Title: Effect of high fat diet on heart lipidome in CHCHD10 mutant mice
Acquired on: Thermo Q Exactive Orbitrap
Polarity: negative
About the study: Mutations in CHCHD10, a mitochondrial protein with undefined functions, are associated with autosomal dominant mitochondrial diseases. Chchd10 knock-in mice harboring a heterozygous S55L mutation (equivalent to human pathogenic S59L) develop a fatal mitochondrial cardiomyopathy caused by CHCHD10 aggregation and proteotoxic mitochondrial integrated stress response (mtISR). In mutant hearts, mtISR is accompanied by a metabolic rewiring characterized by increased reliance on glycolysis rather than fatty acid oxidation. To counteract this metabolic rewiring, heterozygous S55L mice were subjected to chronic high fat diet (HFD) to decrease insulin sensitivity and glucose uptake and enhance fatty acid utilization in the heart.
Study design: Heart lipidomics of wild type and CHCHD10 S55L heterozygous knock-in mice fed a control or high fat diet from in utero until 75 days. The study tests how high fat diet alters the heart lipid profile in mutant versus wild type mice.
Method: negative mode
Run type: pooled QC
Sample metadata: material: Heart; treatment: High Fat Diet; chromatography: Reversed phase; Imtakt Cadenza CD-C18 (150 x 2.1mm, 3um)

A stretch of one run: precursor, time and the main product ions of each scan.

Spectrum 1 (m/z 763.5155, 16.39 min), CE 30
53.0587 = 130; 61.9880 = 999; 74.9521 = 125; 78.9586 = 164; 101.1195 = 153; 116.0762 = 143; 120.9256 = 162; 187.7759 = 153; 215.0239 = 144; 279.2326 = 376; 289.3562 = 143; 303.2328 = 621; 304.2372 = 564; 327.2313 = 188; 329.2506 = 168; 411.1517 = 159; 426.3117 = 179; 450.2543 = 151; 687.5325 = 191

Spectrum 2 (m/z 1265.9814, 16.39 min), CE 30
109.1027 = 659; 113.8543 = 856; 508.8205 = 972; 527.2715 = 945; 554.6870 = 828; 570.8421 = 999; 695.4461 = 948; 972.9441 = 929; 1052.3783 = 883

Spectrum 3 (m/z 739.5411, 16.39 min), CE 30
78.9589 = 630; 104.0139 = 37; 127.0540 = 32; 140.0110 = 53; 142.0882 = 32; 154.0537 = 37; 168.0432 = 749; 241.2178 = 50; 277.2181 = 141; 278.2221 = 51; 279.2328 = 999; 280.2366 = 654; 281.2494 = 82; 287.2867 = 213; 288.2928 = 139; 327.9534 = 36; 439.1896 = 44; 525.9530 = 38; 687.5455 = 830; 688.5512 = 70; 689.5490 = 172

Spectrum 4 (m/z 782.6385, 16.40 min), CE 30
56.0158 = 50; 78.9589 = 739; 115.1206 = 60; 128.1424 = 54; 139.0037 = 59; 156.9451 = 72; 168.0428 = 973; 170.2119 = 69; 328.7890 = 61; 347.8957 = 61; 381.7816 = 70; 722.6170 = 999

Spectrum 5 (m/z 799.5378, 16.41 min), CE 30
78.9589 = 430; 96.9599 = 464; 96.9696 = 999; 279.2332 = 163; 281.2490 = 165

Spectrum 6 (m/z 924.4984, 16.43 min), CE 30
66.8995 = 199; 85.9323 = 204; 152.9960 = 924; 172.1436 = 232; 195.9741 = 295; 283.2637 = 999; 365.3955 = 257; 469.9080 = 288; 694.9682 = 282; 709.6699 = 273; 856.5056 = 385; 918.8406 = 274

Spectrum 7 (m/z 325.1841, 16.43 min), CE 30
55.9938 = 11; 70.8788 = 15; 158.1681 = 16; 175.0323 = 14; 182.9704 = 17; 183.0126 = 62; 325.1842 = 999

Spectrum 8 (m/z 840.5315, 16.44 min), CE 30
248.7496 = 282; 255.2338 = 539; 279.2315 = 631; 293.2488 = 581; 299.6932 = 243; 327.2317 = 999; 804.4722 = 316

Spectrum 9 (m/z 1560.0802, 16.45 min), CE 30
50.5264 = 169; 59.6649 = 192; 78.9586 = 299; 80.4314 = 197; 83.5695 = 206; 91.8067 = 999; 94.9455 = 202; 98.6860 = 187; 107.5948 = 215; 152.9958 = 417; 283.2627 = 464; 344.5220 = 247; 350.4937 = 226; 371.1161 = 271; 714.7322 = 252; 804.2474 = 295; 978.4593 = 314; 1184.9261 = 276; 1339.2606 = 276

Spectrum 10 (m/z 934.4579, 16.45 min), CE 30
78.9588 = 321; 113.9329 = 189; 196.8950 = 999; 283.2645 = 966; 482.2338 = 263; 695.1512 = 249; 753.0839 = 205

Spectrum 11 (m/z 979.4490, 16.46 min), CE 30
53.0017 = 589; 106.8525 = 539; 165.8489 = 734; 183.1372 = 627; 242.9358 = 685; 262.1216 = 638; 283.2655 = 811; 491.1938 = 999; 537.1854 = 874; 538.5723 = 667; 656.5192 = 656

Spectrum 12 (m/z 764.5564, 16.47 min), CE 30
61.9880 = 999; 78.9589 = 60; 140.8216 = 31; 141.1124 = 32; 521.3467 = 31; 687.5420 = 124

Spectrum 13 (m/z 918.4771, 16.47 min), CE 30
75.0507 = 62; 78.9589 = 116; 112.9856 = 999; 157.0098 = 78; 167.1649 = 83; 229.1807 = 71; 254.9581 = 158; 283.2630 = 111; 295.9860 = 110; 313.2189 = 87; 446.2550 = 87; 918.4791 = 128

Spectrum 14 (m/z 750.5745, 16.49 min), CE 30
78.9589 = 308; 80.9633 = 28; 168.0432 = 353; 169.0465 = 92; 170.0477 = 35; 226.8477 = 18; 227.2015 = 999; 228.2050 = 23; 237.9605 = 16; 255.2330 = 846; 256.2357 = 21; 267.2328 = 74; 303.2321 = 169; 407.2232 = 15; 480.3055 = 24; 689.5456 = 97; 690.5488 = 431; 691.5042 = 20

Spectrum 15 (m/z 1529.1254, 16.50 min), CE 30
51.0723 = 83; 53.2542 = 83; 53.3845 = 76; 55.0225 = 79; 61.3882 = 75; 62.1267 = 76; 63.9059 = 73; 66.2485 = 92; 69.2897 = 81; 72.6805 = 76; 78.9589 = 459; 89.3600 = 83; 91.8059 = 377; 91.8113 = 101; 93.6337 = 98; 105.1798 = 91; 119.3857 = 99; 122.9825 = 89; 154.9266 = 107; 168.0429 = 902; 170.5170 = 102; 244.6344 = 88; 630.3548 = 119; 646.4298 = 104; 678.7394 = 126; 687.5453 = 999; 688.5446 = 614; 1055.4176 = 123; 1167.8696 = 124; 1360.1764 = 112

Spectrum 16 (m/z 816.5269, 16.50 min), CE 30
58.9997 = 36; 59.0136 = 39; 78.9587 = 52; 112.9855 = 294; 168.0433 = 71; 255.2329 = 722; 259.2439 = 85; 303.2332 = 999; 306.7113 = 45; 334.6502 = 41; 730.8201 = 49; 766.5430 = 322

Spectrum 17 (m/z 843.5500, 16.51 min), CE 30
61.9880 = 999; 75.0011 = 34; 445.3211 = 38; 481.0867 = 38; 617.7589 = 38

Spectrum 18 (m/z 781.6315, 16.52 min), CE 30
61.9423 = 23; 78.9589 = 736; 157.1324 = 29; 168.0431 = 999; 267.9652 = 36; 291.9040 = 33; 376.0085 = 36; 541.2045 = 37; 721.6095 = 425; 722.6157 = 806

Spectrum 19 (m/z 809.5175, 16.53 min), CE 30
58.9015 = 112; 74.9664 = 122; 241.0122 = 239; 255.2328 = 999; 809.5172 = 745

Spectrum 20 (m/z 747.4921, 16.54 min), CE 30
78.9590 = 559; 168.0430 = 707; 283.2642 = 14; 687.5449 = 999; 688.5479 = 17

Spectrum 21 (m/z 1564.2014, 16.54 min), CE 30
58.5872 = 72; 62.6755 = 79; 78.9590 = 477; 82.3775 = 85; 91.8068 = 474; 110.7075 = 110; 163.7651 = 101; 164.0130 = 100; 164.0272 = 94; 168.0431 = 659; 169.7281 = 117; 201.9682 = 106; 218.0033 = 95; 242.5187 = 119; 303.2313 = 127; 357.1987 = 103; 397.4162 = 95; 554.6266 = 105; 722.6173 = 999; 738.9009 = 103; 1395.8253 = 134

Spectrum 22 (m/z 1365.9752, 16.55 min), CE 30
54.8541 = 208; 91.8075 = 999; 93.7293 = 259; 110.4567 = 232; 115.6635 = 281; 159.8743 = 266; 176.4154 = 247; 247.4779 = 259; 433.7161 = 247

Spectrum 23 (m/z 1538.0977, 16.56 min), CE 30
50.5991 = 121; 65.9650 = 146; 82.0711 = 128; 91.8077 = 999; 152.9962 = 171; 201.8107 = 159; 221.5871 = 131; 283.2644 = 660; 419.2542 = 186; 484.2449 = 174; 541.1169 = 166; 591.7267 = 188; 636.7593 = 203; 706.2694 = 183; 1513.1348 = 183

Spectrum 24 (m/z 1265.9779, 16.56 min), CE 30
161.9458 = 819; 163.0613 = 842; 172.9732 = 837; 196.1252 = 984; 572.3566 = 999

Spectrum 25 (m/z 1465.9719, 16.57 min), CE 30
54.3189 = 206; 59.2723 = 186; 91.8068 = 999; 167.5146 = 221; 336.4626 = 246; 434.1128 = 250; 696.8132 = 271; 1037.8171 = 307

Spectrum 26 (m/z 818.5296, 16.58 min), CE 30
58.9697 = 30; 59.0857 = 31; 78.9588 = 40; 95.1249 = 40; 134.0092 = 31; 168.0422 = 45; 224.0690 = 38; 255.2330 = 812; 256.2361 = 123; 259.2436 = 58; 283.2655 = 52; 303.2332 = 999; 304.2370 = 162; 327.2328 = 38; 456.4230 = 34; 480.3066 = 44; 766.5444 = 302; 768.5449 = 125

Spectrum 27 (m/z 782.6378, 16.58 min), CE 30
78.9590 = 684; 122.9858 = 13; 168.0430 = 814; 722.6168 = 999; 722.7245 = 15; 723.6235 = 67

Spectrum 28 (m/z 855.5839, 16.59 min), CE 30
62.0946 = 197; 78.9590 = 267; 152.9957 = 370; 163.9098 = 209; 255.2338 = 546; 255.9889 = 241; 256.2361 = 328; 283.2637 = 505; 303.2327 = 245; 304.2370 = 402; 329.2478 = 301; 330.2519 = 999; 331.2549 = 480; 376.3411 = 281; 392.3037 = 295; 534.1926 = 346; 645.6661 = 289; 696.9527 = 241; 773.7869 = 248; 795.5591 = 436; 813.4188 = 306

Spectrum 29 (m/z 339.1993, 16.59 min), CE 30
50.9723 = 25; 58.0811 = 29; 62.9945 = 27; 122.1042 = 36; 139.0967 = 38; 155.0752 = 45; 178.1772 = 41; 178.9148 = 35; 183.0116 = 55; 219.0841 = 35; 219.9120 = 39; 233.0086 = 35; 339.1996 = 999

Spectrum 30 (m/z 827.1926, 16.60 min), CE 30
50.0206 = 10; 59.0134 = 27; 59.0407 = 11; 64.9126 = 12; 71.9243 = 11; 78.9589 = 65; 168.0429 = 72; 205.1957 = 18; 224.0698 = 24; 255.2329 = 702; 256.2371 = 102; 259.2429 = 73; 260.2467 = 14; 271.8529 = 14; 303.2329 = 999; 304.2361 = 220; 396.3829 = 15; 463.1140 = 17; 480.3085 = 65; 766.5414 = 222; 767.5442 = 279

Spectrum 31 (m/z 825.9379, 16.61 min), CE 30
59.0134 = 13; 78.9590 = 35; 168.0428 = 49; 205.1963 = 12; 224.0689 = 14; 255.2329 = 614; 259.2433 = 63; 303.2331 = 999; 480.3112 = 80; 766.5395 = 565

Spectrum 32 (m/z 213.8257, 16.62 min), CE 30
51.0352 = 682; 55.5591 = 870; 56.0603 = 800; 57.2350 = 837; 81.8102 = 781; 91.8090 = 828; 110.7765 = 999; 114.3400 = 923; 181.2485 = 977; 181.6005 = 941

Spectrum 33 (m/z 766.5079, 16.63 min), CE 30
59.0134 = 36; 75.0811 = 16; 78.9590 = 43; 162.8880 = 18; 168.0430 = 82; 205.1971 = 20; 224.0705 = 34; 253.2170 = 23; 255.2330 = 823; 259.2433 = 104; 303.2331 = 999; 303.2666 = 42; 306.7887 = 22; 306.8711 = 20; 341.4109 = 22; 370.3605 = 24; 441.3112 = 18; 480.3084 = 87; 560.5839 = 21; 611.6023 = 20; 620.4165 = 19; 732.9572 = 21

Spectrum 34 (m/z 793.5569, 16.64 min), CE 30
80.0660 = 730; 145.0864 = 840; 217.9287 = 963; 247.7694 = 912; 365.7796 = 856; 415.3966 = 902; 745.6191 = 999

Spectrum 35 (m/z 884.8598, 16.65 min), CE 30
57.0800 = 11; 78.9590 = 245; 96.9695 = 53; 152.9958 = 232; 205.1957 = 13; 223.0015 = 132; 241.0119 = 589; 259.0225 = 56; 259.2433 = 58; 283.2643 = 999; 297.0386 = 56; 303.2332 = 657; 315.0483 = 15; 419.2552 = 97; 429.2540 = 14; 500.8609 = 16; 581.3131 = 95

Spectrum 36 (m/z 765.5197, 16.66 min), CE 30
196.0374 = 150; 255.2331 = 999; 256.2368 = 663; 257.2373 = 166; 279.2335 = 593; 280.2350 = 262; 293.9665 = 146; 296.2021 = 165; 303.2339 = 342; 305.2485 = 310; 306.2525 = 596; 327.0742 = 175; 328.2363 = 213; 372.3095 = 144

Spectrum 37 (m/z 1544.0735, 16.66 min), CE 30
52.5656 = 70; 73.1675 = 79; 89.6118 = 93; 91.8088 = 350; 142.0622 = 106; 164.6809 = 96; 238.6127 = 99; 255.2328 = 999; 283.2432 = 157; 327.2330 = 528; 373.0909 = 111; 434.5070 = 103; 534.5794 = 116; 762.4998 = 433

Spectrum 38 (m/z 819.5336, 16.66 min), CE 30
214.2484 = 150; 255.2323 = 929; 303.2342 = 934; 304.2371 = 999; 305.2417 = 214; 767.5366 = 276

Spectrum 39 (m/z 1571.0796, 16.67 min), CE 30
54.6771 = 430; 78.0256 = 422; 80.0295 = 576; 118.3614 = 509; 148.2641 = 579; 255.2335 = 999; 279.2332 = 864; 283.2442 = 825; 327.2327 = 578; 329.2472 = 637; 464.9747 = 565; 920.2369 = 520; 1393.0031 = 716

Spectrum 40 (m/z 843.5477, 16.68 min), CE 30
61.9880 = 999; 68.9897 = 30; 141.8139 = 29; 225.0683 = 30; 255.2336 = 179; 281.2490 = 47; 291.8246 = 38; 303.2325 = 125; 329.2482 = 129; 469.0506 = 37; 592.1772 = 36; 691.0525 = 37; 738.2121 = 39; 793.5531 = 161
